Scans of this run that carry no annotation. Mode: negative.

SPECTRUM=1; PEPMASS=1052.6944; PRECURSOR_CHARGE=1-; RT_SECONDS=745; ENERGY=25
Ion m/z,rel_int
75.911,0.11
89.991,0.13
163.932,0.11
204.230,0.12
301.954,0.23
518.862,0.14
919.307,0.14
992.359,0.18
1052.696,1.00

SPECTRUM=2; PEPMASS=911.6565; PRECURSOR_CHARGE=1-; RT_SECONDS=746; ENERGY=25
Ion m/z,rel_int
79.086,0.04
112.985,1.00
301.902,0.07
376.405,0.05
482.095,0.05
664.394,0.06
773.063,0.05

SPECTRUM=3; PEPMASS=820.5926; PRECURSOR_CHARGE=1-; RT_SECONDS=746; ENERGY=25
Ion m/z,rel_int
255.233,0.04
256.238,0.02
257.227,0.02
281.249,0.98
282.253,1.00
283.256,0.39
301.218,0.11
303.231,0.02
305.249,0.13
309.281,0.03
310.285,0.06
339.328,0.08
477.356,0.02
478.357,0.02
494.366,0.03
495.367,0.07
496.371,0.06
752.564,0.04
758.611,0.03
759.615,0.05
760.616,0.83
820.591,0.04

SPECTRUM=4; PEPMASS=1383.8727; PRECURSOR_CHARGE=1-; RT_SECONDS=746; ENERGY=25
Ion m/z,rel_int
113.023,1.00
151.843,0.39
161.044,0.48
816.296,0.50

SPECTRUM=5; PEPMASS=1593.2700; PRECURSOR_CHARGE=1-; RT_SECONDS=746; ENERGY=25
Ion m/z,rel_int
76.905,0.07
88.264,0.07
106.119,0.08
112.134,0.07
136.034,0.07
240.626,0.10
268.418,0.08
268.698,0.09
281.249,1.00
282.221,0.08
282.254,0.29
301.840,0.08
465.755,0.08
758.608,0.56
759.613,0.50
869.056,0.09

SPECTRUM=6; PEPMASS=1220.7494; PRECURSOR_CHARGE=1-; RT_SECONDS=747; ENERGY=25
Ion m/z,rel_int
89.024,0.19
100.040,0.06
101.024,0.23
112.985,1.00
113.024,0.12
119.034,0.14
143.034,0.15
161.045,0.26
179.056,0.28
221.067,0.12
243.049,0.15
263.078,0.09
405.103,0.07
620.602,0.06
647.615,0.05
782.657,0.08
971.745,0.06
983.199,0.04
1106.760,0.47
1125.174,0.05
1128.744,0.17
1174.809,0.17

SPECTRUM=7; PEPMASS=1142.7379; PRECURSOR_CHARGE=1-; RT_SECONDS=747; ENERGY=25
Ion m/z,rel_int
89.024,0.71
101.024,0.66
113.024,0.45
119.034,0.20
143.034,0.46
161.046,0.75
179.056,1.00
217.860,0.22
220.116,0.18
221.068,0.72
263.078,0.28
266.228,0.20
376.366,0.21
620.594,0.29
782.656,0.31
1106.750,0.95
1142.729,0.85

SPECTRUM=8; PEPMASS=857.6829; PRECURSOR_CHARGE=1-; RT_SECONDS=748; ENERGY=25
Ion m/z,rel_int
78.958,0.08
99.136,0.02
168.043,0.19
281.249,0.03
307.136,0.03
500.260,0.03
659.879,0.03
797.656,1.00

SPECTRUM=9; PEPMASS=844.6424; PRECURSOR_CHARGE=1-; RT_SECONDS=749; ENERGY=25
Ion m/z,rel_int
78.958,0.03
96.959,0.01
168.042,0.09
253.218,0.04
279.233,0.01
280.237,0.02
281.250,0.45
307.265,0.07
308.270,0.02
309.281,0.19
327.235,0.01
335.297,0.67
336.301,0.03
337.306,0.03
448.320,0.02
466.330,0.05
492.346,0.02
494.362,0.01
520.379,0.02
783.634,0.02
784.634,1.00

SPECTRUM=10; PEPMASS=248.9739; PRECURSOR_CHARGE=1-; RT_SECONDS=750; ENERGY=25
Ion m/z,rel_int
84.071,0.01
112.985,0.09
140.097,0.01
248.974,1.00

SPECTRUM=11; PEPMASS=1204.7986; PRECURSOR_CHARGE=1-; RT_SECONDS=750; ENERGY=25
Ion m/z,rel_int
84.974,0.22
89.024,0.68
96.959,0.72
101.024,0.69
113.024,0.34
143.035,0.42
161.045,0.51
179.057,1.00
184.074,0.24
209.986,0.26
221.067,0.60
263.079,0.55
326.080,0.24
360.342,0.24
620.877,0.27
977.590,0.30
1074.254,0.25
1158.789,0.73

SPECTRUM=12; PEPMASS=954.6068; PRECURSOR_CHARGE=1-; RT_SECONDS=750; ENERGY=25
Ion m/z,rel_int
93.945,0.04
112.985,1.00
180.973,0.11
623.970,0.04
945.707,0.05

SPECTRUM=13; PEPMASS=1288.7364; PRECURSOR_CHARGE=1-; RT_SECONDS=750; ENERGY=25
Ion m/z,rel_int
76.012,0.26
86.064,0.27
112.985,1.00
179.055,0.37
712.225,0.31

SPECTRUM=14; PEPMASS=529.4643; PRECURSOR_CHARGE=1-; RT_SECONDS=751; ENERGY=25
Ion m/z,rel_int
105.893,0.02
134.093,0.01
237.081,0.02
339.965,0.01
370.349,0.02
408.098,0.02
529.465,1.00

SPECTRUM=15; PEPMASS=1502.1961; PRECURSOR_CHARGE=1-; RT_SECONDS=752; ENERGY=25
Ion m/z,rel_int
122.935,0.04
174.874,0.04
196.138,0.05
219.939,0.05
224.723,0.04
242.413,0.04
255.234,0.44
281.250,1.00
309.281,0.97
310.284,0.07
446.305,0.04
464.318,0.10
702.549,0.12
724.290,0.05
728.563,0.77
729.567,0.05
1010.192,0.05
1162.913,0.05

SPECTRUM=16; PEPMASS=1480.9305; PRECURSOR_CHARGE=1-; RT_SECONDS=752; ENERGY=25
Ion m/z,rel_int
87.008,0.53
100.040,0.08
101.023,0.14
101.910,0.06
126.055,0.08
246.010,0.07
255.234,0.19
281.250,1.00
282.254,0.21
290.089,0.84
301.948,0.12
309.281,0.87
310.285,0.33
500.128,0.08
677.742,0.06
728.563,0.32
729.560,0.37

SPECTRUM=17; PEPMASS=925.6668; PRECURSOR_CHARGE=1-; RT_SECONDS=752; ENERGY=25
Ion m/z,rel_int
112.985,1.00
233.820,0.05
235.236,0.05
244.166,0.05
281.251,0.05
292.243,0.05
371.851,0.04
506.858,0.05
572.910,0.05
797.651,0.11
798.525,0.06
858.528,0.13

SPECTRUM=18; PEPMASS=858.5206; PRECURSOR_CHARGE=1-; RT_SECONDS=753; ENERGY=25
Ion m/z,rel_int
78.958,0.07
112.985,0.01
122.985,0.01
164.927,0.03
168.043,0.17
169.046,0.02
223.964,0.03
281.249,0.19
283.262,0.01
307.267,0.02
309.281,0.08
411.207,0.05
439.239,0.02
520.239,0.06
548.270,0.09
797.655,0.04
798.661,1.00
858.521,0.34

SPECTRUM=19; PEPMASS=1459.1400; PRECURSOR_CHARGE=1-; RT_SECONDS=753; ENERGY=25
Ion m/z,rel_int
128.964,0.02
140.010,0.03
229.914,0.02
255.233,0.08
256.237,0.02
281.249,1.00
282.252,0.29
309.281,0.46
310.285,0.14
318.908,0.02
436.284,0.04
446.309,0.02
464.316,0.06
728.563,0.35
729.566,0.37
868.833,0.02
1292.214,0.02

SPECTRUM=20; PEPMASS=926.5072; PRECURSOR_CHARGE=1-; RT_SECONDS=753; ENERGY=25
Ion m/z,rel_int
76.072,0.07
112.985,0.56
146.962,0.06
174.956,0.22
223.965,0.07
281.250,0.16
439.246,0.05
548.268,0.13
680.631,0.05
858.520,1.00

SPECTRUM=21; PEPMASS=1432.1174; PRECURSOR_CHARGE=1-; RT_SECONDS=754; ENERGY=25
Ion m/z,rel_int
255.234,1.00
255.262,0.08
281.249,0.96
309.280,0.23
446.307,0.10
464.318,0.14
559.610,0.06
702.550,0.41
728.562,0.41

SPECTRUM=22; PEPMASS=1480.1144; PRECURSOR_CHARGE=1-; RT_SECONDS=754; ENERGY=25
Ion m/z,rel_int
78.958,0.02
87.008,0.02
118.135,0.01
185.891,0.01
255.234,0.03
281.249,1.00
290.090,0.06
301.950,0.02
309.281,0.25
336.672,0.02
446.309,0.03
457.252,0.01
464.317,0.05
601.385,0.01
610.788,0.02
728.563,0.32
1480.119,0.03

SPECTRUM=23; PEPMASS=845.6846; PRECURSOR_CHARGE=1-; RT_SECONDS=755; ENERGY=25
Ion m/z,rel_int
78.958,0.04
168.043,0.13
279.234,0.02
281.249,0.03
282.254,0.03
303.234,0.01
307.266,0.03
308.269,0.03
309.283,0.02
310.285,0.01
335.297,0.53
336.300,0.44
448.321,0.02
449.325,0.02
466.333,0.04
467.336,0.04
784.623,0.02
785.647,1.00

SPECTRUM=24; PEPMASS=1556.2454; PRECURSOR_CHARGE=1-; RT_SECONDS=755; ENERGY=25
Ion m/z,rel_int
79.660,0.02
87.589,0.02
102.915,0.02
168.123,0.02
210.352,0.02
281.249,1.00
282.253,0.03
294.464,0.02
309.280,0.16
313.867,0.02
348.311,0.02
432.977,0.02
446.301,0.03
464.318,0.09
728.563,0.45
729.566,0.03

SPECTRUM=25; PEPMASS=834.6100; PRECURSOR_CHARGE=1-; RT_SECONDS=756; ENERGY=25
Ion m/z,rel_int
84.928,0.08
109.997,0.07
168.044,0.13
255.233,0.39
268.239,0.09
281.249,0.14
283.264,0.49
286.104,0.07
303.234,1.00
311.296,0.25
319.263,0.13
329.251,0.47
351.329,0.26
400.902,0.09
774.609,0.46
834.620,0.22

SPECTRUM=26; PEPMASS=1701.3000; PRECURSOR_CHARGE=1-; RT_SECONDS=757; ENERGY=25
Ion m/z,rel_int
78.958,0.01
140.011,0.01
281.250,1.00
282.253,0.23
309.281,0.07
310.284,0.01
446.305,0.02
464.317,0.07
465.321,0.02
728.563,0.34
729.566,0.26

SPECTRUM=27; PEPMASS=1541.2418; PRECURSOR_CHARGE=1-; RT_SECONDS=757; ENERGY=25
Ion m/z,rel_int
78.958,0.01
281.249,1.00
282.251,0.02
309.281,0.06
446.306,0.03
464.316,0.07
728.563,0.41
729.564,0.02

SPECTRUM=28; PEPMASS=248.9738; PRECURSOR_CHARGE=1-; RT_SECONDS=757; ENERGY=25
Ion m/z,rel_int
112.985,0.01
118.121,0.01
248.974,1.00

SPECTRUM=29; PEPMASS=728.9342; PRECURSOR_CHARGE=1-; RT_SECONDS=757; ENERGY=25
Ion m/z,rel_int
140.012,0.01
281.249,1.00
282.253,0.11
309.281,0.05
446.307,0.03
464.317,0.06

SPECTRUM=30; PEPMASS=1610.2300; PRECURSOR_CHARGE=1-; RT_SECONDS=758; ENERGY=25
Ion m/z,rel_int
88.447,0.03
92.639,0.03
95.506,0.03
144.232,0.03
146.666,0.03
153.789,0.04
168.042,0.03
246.090,0.03
276.970,0.03
281.249,1.00
282.254,0.24
309.280,0.04
333.283,0.05
334.224,0.03
464.315,0.05
690.873,0.04
728.562,0.43
729.568,0.34
796.557,0.05
797.661,0.06
925.485,0.03
1296.470,0.04

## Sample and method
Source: Homo sapiens
Mass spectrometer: ABI Sciex 6600 TripleTOF
Material: Cultured cells
Strain: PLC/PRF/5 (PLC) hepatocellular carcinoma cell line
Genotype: wild type
Sample: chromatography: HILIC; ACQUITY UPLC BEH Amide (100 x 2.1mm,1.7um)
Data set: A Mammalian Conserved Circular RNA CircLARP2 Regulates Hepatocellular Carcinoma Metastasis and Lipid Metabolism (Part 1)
